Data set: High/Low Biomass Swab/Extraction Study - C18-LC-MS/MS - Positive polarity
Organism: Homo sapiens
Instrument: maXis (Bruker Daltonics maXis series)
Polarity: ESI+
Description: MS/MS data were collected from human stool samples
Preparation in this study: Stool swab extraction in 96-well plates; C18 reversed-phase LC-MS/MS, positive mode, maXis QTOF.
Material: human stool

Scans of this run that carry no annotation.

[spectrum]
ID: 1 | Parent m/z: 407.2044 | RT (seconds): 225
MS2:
109.084 [0.16]
219.149 [0.21]
233.079 [0.17]
251.128 [0.56]
252.136 [0.21]
307.148 [0.34]
352.242 [0.17]
391.252 [0.18]
405.191 [0.20]
407.204 [1.00]

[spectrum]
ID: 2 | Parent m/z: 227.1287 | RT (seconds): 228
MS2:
95.052 [0.40]
95.087 [0.43]
123.118 [0.46]
135.114 [0.35]
149.062 [0.42]
163.114 [0.51]
209.117 [0.53]
209.155 [0.44]
210.166 [0.36]
227.126 [1.00]

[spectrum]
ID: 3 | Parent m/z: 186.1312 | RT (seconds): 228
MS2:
82.884 [0.34]
101.058 [0.44]
109.028 [0.37]
141.104 [0.33]
145.106 [0.46]
163.116 [1.00]
164.116 [0.95]
181.128 [0.56]
182.131 [0.35]
186.133 [0.48]

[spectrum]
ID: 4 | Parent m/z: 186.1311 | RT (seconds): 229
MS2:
86.034 [0.24]
92.078 [0.21]
100.067 [0.22]
127.093 [0.20]
128.098 [0.20]
142.038 [0.23]
143.991 [0.20]
145.106 [0.33]
163.114 [1.00]
164.121 [0.19]

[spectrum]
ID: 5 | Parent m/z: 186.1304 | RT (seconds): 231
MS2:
145.140 [0.16]
150.865 [0.15]
163.115 [1.00]
164.067 [0.17]
166.057 [0.16]
170.091 [0.15]
171.106 [0.14]
174.078 [0.16]
181.127 [0.15]
186.130 [0.31]

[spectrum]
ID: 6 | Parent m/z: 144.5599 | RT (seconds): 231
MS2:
84.959 [1.00]
86.957 [0.36]
104.007 [0.40]
105.035 [0.34]
110.072 [0.23]
126.968 [0.07]
129.088 [0.29]
142.055 [0.29]

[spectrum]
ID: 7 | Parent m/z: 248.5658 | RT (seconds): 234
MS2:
99.983 [0.36]
100.085 [0.35]
201.124 [0.40]
207.103 [0.36]
223.041 [0.37]
226.086 [0.45]
228.085 [0.42]
233.059 [0.38]
237.060 [1.00]
237.092 [0.48]

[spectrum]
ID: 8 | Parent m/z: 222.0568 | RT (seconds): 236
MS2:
83.047 [0.23]
105.032 [0.36]
116.005 [0.23]
139.059 [0.26]
141.082 [0.24]
163.114 [0.27]
196.134 [0.26]
208.924 [0.24]
209.078 [0.23]
222.054 [1.00]

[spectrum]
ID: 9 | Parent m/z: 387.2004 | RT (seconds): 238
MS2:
81.913 [0.60]
209.137 [0.73]
213.110 [0.70]
221.115 [0.61]
227.128 [0.66]
351.248 [0.71]
369.217 [0.59]
369.261 [0.77]
385.227 [0.67]
387.201 [1.00]

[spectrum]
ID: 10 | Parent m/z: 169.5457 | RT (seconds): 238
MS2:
91.056 [0.62]
105.037 [0.32]
107.103 [0.30]
135.125 [0.32]
146.061 [0.32]
153.029 [0.30]
161.134 [0.31]
164.070 [0.30]
167.043 [1.00]
168.041 [0.29]

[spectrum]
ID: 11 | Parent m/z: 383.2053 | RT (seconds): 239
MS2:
99.044 [1.00]
107.085 [0.33]
123.077 [0.50]
209.114 [0.41]
239.086 [0.36]
345.153 [0.60]
351.278 [0.42]
367.191 [0.38]
381.228 [0.53]
383.201 [0.72]

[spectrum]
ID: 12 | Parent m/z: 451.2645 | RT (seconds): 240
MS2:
191.100 [0.10]
207.109 [0.09]
241.078 [0.08]
275.159 [0.09]
335.182 [0.14]
410.399 [0.08]
431.229 [0.09]
433.264 [0.11]
449.252 [0.48]
451.267 [1.00]

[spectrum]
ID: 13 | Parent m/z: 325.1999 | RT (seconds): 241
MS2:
123.076 [0.50]
125.093 [0.52]
181.051 [0.47]
225.124 [0.51]
226.148 [0.49]
289.182 [0.56]
291.194 [0.82]
305.174 [0.53]
307.193 [0.81]
309.204 [1.00]

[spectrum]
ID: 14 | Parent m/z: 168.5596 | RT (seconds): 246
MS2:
90.886 [0.15]
105.033 [1.00]
114.943 [0.13]
115.007 [0.19]
133.016 [0.27]
145.058 [0.13]
145.816 [0.14]
150.845 [0.16]
157.051 [0.25]
166.058 [0.27]

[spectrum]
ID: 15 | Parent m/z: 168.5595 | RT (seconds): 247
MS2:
99.041 [0.11]
104.927 [0.12]
105.033 [1.00]
115.005 [0.22]
120.926 [0.15]
148.975 [0.12]
149.962 [0.11]
156.066 [0.14]
160.937 [0.12]
166.056 [0.24]

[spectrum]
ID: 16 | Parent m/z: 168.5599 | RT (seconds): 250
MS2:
105.032 [1.00]
106.036 [0.26]
109.067 [0.16]
112.992 [0.30]
133.015 [0.34]
133.101 [0.27]
148.046 [0.18]
151.115 [0.16]
157.052 [0.42]
166.060 [0.60]

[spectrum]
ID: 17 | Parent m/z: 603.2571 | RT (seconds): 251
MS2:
139.073 [0.05]
261.109 [0.28]
262.111 [0.15]
363.177 [0.08]
363.210 [0.05]
365.138 [1.00]
365.189 [0.15]
366.141 [0.33]
367.142 [0.09]
367.204 [0.13]

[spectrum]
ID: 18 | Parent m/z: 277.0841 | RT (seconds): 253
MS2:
149.134 [0.82]
182.083 [1.00]
188.096 [0.83]
191.214 [0.99]
205.091 [0.82]
215.116 [0.96]
241.127 [0.99]
254.115 [0.90]
258.110 [0.92]
258.146 [0.91]

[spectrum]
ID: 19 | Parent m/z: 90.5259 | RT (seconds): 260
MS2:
79.017 [0.83]
82.070 [0.22]
88.007 [0.63]
88.022 [1.00]

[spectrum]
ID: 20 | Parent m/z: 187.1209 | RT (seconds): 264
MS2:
95.086 [0.16]
99.045 [0.15]
105.034 [0.20]
110.039 [0.16]
128.995 [0.15]
157.106 [0.16]
163.119 [0.15]
174.084 [0.20]
181.128 [0.16]
187.121 [1.00]

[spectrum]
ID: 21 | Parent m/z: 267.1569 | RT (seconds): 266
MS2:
97.987 [0.13]
121.108 [0.15]
123.083 [0.15]
175.156 [0.14]
176.081 [0.16]
219.050 [0.15]
221.153 [0.14]
248.182 [0.17]
249.128 [0.15]
267.155 [1.00]

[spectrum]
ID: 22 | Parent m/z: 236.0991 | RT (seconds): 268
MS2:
83.083 [0.09]
97.100 [0.14]
115.077 [0.12]
128.057 [0.10]
169.055 [0.10]
209.047 [0.21]
209.082 [0.09]
215.116 [0.10]
225.112 [0.09]
236.100 [1.00]

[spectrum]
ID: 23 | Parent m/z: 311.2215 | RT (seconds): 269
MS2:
86.106 [0.63]
107.099 [0.63]
137.066 [0.88]
160.985 [0.64]
169.068 [0.77]
177.162 [0.81]
208.098 [0.69]
227.067 [0.68]
227.121 [0.65]
293.210 [1.00]

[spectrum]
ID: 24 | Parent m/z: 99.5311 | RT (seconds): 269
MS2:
97.531 [1.00]
97.989 [0.78]
99.532 [0.69]

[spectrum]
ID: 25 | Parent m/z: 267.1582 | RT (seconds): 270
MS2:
135.080 [0.20]
185.079 [0.20]
207.141 [0.23]
218.104 [0.22]
228.120 [0.22]
239.105 [0.21]
245.106 [0.21]
247.124 [0.25]
260.156 [0.20]
267.158 [1.00]

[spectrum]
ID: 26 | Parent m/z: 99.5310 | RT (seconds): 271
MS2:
87.003 [0.83]
99.535 [1.00]

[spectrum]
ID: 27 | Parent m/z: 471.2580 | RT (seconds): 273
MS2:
111.040 [0.43]
205.121 [0.45]
209.868 [0.42]
228.129 [0.45]
233.088 [0.46]
261.113 [1.00]
435.276 [0.45]
451.316 [0.46]
469.202 [0.40]
471.257 [0.72]

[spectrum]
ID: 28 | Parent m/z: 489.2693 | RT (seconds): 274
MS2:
95.052 [0.67]
227.127 [0.76]
245.138 [1.00]
261.111 [0.82]
387.206 [0.66]
453.247 [0.62]
471.263 [0.78]
472.259 [0.72]
473.246 [0.72]
489.272 [0.97]

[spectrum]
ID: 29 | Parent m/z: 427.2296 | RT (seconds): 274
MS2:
91.053 [0.65]
114.089 [0.79]
155.107 [0.68]
193.083 [0.60]
193.163 [0.84]
215.176 [0.67]
226.208 [0.64]
411.255 [0.64]
425.210 [0.89]
427.233 [1.00]

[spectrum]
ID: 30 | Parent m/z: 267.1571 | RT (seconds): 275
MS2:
113.056 [0.19]
153.024 [0.23]
169.123 [0.22]
205.159 [0.21]
228.075 [0.21]
230.073 [0.21]
251.100 [0.22]
251.159 [0.22]
258.092 [0.26]
267.155 [1.00]

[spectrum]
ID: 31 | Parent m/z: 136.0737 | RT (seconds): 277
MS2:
94.062 [0.20]
107.980 [0.21]
109.104 [0.31]
126.040 [0.26]
136.074 [1.00]

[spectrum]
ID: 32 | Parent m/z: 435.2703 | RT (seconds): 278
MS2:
167.071 [0.05]
175.114 [0.09]
202.121 [0.05]
261.115 [0.06]
276.123 [0.06]
323.143 [0.06]
416.366 [0.05]
433.218 [0.10]
433.255 [0.21]
435.273 [1.00]

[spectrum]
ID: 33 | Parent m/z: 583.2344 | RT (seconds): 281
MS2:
107.085 [0.26]
183.118 [0.21]
187.110 [0.21]
201.127 [0.26]
463.196 [0.32]
523.209 [0.21]
524.213 [0.22]
580.355 [0.29]
581.356 [0.22]
583.236 [1.00]

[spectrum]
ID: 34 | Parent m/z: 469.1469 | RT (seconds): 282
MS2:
191.110 [0.05]
233.080 [0.07]
261.109 [0.06]
268.134 [0.07]
373.688 [0.05]
381.098 [0.05]
381.254 [0.06]
435.236 [0.07]
467.271 [0.07]
469.147 [1.00]

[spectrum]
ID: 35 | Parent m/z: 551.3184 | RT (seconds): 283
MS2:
99.081 [0.51]
105.069 [0.43]
172.159 [0.32]
211.076 [0.31]
317.188 [0.32]
338.103 [0.35]
433.231 [0.41]
491.303 [0.32]
549.292 [0.53]
551.318 [1.00]

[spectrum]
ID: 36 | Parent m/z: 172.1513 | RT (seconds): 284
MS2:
82.089 [0.12]
114.089 [0.14]
115.092 [0.15]
122.085 [0.13]
128.105 [0.37]
132.004 [0.13]
142.123 [0.15]
143.125 [0.13]
156.158 [0.12]
172.151 [1.00]

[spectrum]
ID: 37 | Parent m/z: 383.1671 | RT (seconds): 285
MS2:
93.069 [0.32]
149.097 [0.17]
167.105 [0.22]
189.111 [0.25]
295.107 [0.16]
323.146 [0.17]
360.701 [0.20]
364.234 [0.17]
381.257 [0.16]
383.170 [1.00]

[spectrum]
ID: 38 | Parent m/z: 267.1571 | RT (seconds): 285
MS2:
149.066 [0.11]
163.033 [0.10]
169.099 [0.12]
172.130 [0.12]
196.114 [0.11]
202.107 [0.10]
240.235 [0.16]
249.099 [0.11]
251.202 [0.29]
267.156 [1.00]

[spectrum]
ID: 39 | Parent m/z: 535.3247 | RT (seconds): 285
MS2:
224.129 [0.17]
245.137 [0.18]
307.159 [0.18]
363.122 [0.20]
393.226 [0.17]
419.237 [0.17]
519.332 [0.17]
532.354 [0.16]
533.302 [0.66]
535.323 [1.00]

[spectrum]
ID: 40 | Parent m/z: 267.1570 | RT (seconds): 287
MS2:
99.047 [0.21]
139.047 [0.14]
186.083 [0.17]
203.111 [0.14]
233.187 [0.24]
240.234 [0.36]
241.239 [0.18]
249.143 [0.32]
251.213 [0.14]
267.158 [1.00]

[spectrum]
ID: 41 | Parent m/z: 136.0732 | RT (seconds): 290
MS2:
124.056 [0.35]
136.074 [1.00]

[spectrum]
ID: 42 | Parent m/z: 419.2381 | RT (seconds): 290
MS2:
133.082 [0.29]
133.101 [0.51]
177.093 [0.30]
337.104 [0.29]
401.271 [0.37]
402.188 [0.33]
417.180 [0.29]
417.227 [0.41]
417.260 [0.38]
419.238 [1.00]

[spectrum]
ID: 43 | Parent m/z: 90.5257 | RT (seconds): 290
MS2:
87.517 [0.43]
88.023 [1.00]
88.864 [0.20]

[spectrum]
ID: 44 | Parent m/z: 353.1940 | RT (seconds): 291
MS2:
107.085 [0.59]
123.041 [0.66]
154.133 [0.42]
167.110 [1.00]
209.076 [0.45]
269.126 [0.43]
277.125 [0.44]
325.176 [0.42]
351.218 [0.54]
353.198 [0.79]

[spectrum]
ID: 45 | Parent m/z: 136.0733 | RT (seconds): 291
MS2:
94.069 [0.49]
97.998 [0.53]
122.077 [0.46]
126.959 [0.35]
136.075 [1.00]

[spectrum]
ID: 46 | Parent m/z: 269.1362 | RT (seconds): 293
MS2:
109.100 [0.07]
149.063 [0.07]
180.143 [0.07]
205.097 [0.08]
207.176 [0.07]
211.096 [0.07]
218.107 [0.08]
257.112 [0.08]
267.157 [0.11]
269.137 [1.00]

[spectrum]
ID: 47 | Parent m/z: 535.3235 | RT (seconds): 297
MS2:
143.104 [0.20]
171.103 [0.24]
335.222 [0.21]
359.245 [0.18]
373.224 [0.24]
420.233 [0.23]
499.298 [0.19]
515.308 [0.25]
533.309 [0.48]
535.327 [1.00]

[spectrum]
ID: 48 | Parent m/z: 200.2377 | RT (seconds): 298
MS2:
91.055 [0.11]
109.100 [0.11]
148.055 [0.10]
155.014 [0.15]
155.028 [0.10]
169.097 [0.10]
178.073 [0.09]
184.114 [0.10]
197.833 [0.11]
200.237 [1.00]

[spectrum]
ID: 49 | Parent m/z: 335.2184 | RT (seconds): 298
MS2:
223.091 [0.56]
236.117 [0.41]
241.073 [0.44]
275.115 [0.48]
279.228 [0.55]
279.274 [0.47]
307.236 [0.45]
326.698 [0.43]
333.205 [0.53]
335.222 [1.00]

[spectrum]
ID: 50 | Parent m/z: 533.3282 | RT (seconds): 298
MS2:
127.076 [0.55]
309.174 [0.84]
321.177 [0.72]
335.173 [0.58]
374.223 [0.61]
391.243 [0.55]
461.687 [0.55]
513.304 [0.58]
515.317 [0.74]
531.284 [1.00]

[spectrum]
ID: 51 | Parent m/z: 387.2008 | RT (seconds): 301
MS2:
91.053 [0.25]
98.982 [0.25]
119.084 [0.34]
147.115 [1.00]
148.119 [0.35]
163.081 [0.24]
329.218 [0.32]
367.275 [0.29]
369.175 [0.24]
369.221 [0.33]

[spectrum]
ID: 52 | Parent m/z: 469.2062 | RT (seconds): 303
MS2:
105.068 [0.19]
147.115 [0.34]
209.151 [0.19]
261.108 [0.24]
296.144 [0.16]
346.103 [0.14]
349.157 [0.22]
409.179 [0.40]
467.273 [0.16]
469.207 [1.00]

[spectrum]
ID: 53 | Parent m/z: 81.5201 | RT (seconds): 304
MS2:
79.019 [1.00]
79.128 [0.40]
79.394 [0.25]

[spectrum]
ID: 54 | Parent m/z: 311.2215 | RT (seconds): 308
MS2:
99.043 [0.68]
119.093 [0.68]
135.081 [0.96]
141.091 [1.00]
161.094 [0.77]
218.118 [0.78]
232.089 [0.72]
275.200 [0.64]
277.214 [0.60]
311.217 [0.64]

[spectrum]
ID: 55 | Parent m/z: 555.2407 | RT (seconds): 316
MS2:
121.099 [0.15]
173.132 [0.32]
209.148 [0.14]
339.191 [0.14]
371.244 [0.14]
435.199 [0.32]
495.219 [0.58]
496.223 [0.14]
539.354 [0.20]
555.241 [1.00]

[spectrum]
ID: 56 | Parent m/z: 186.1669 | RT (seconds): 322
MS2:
97.062 [0.36]
102.065 [0.33]
107.084 [0.34]
126.002 [0.38]
127.011 [0.44]
142.128 [0.35]
168.144 [0.33]
176.057 [0.41]
182.131 [0.33]
186.167 [1.00]

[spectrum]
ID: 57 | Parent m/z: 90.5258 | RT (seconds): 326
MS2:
79.017 [0.44]
81.523 [0.25]
87.004 [0.22]
88.023 [1.00]
88.528 [0.04]
88.714 [0.09]
90.524 [0.16]

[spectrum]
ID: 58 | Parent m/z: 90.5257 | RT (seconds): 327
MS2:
79.018 [1.00]
79.167 [0.06]
88.022 [0.79]

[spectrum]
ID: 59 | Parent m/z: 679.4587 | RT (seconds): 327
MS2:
282.219 [0.09]
335.219 [0.11]
337.104 [0.26]
338.113 [0.08]
365.136 [0.75]
366.135 [0.11]
367.161 [0.08]
367.206 [0.18]
677.437 [0.12]
679.458 [1.00]

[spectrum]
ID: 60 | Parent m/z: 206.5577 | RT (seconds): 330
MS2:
105.034 [1.00]
106.038 [0.17]
160.990 [0.67]
179.001 [0.27]
189.129 [0.11]
195.049 [0.71]
195.108 [0.13]
195.775 [0.13]
197.012 [0.31]
204.057 [0.21]
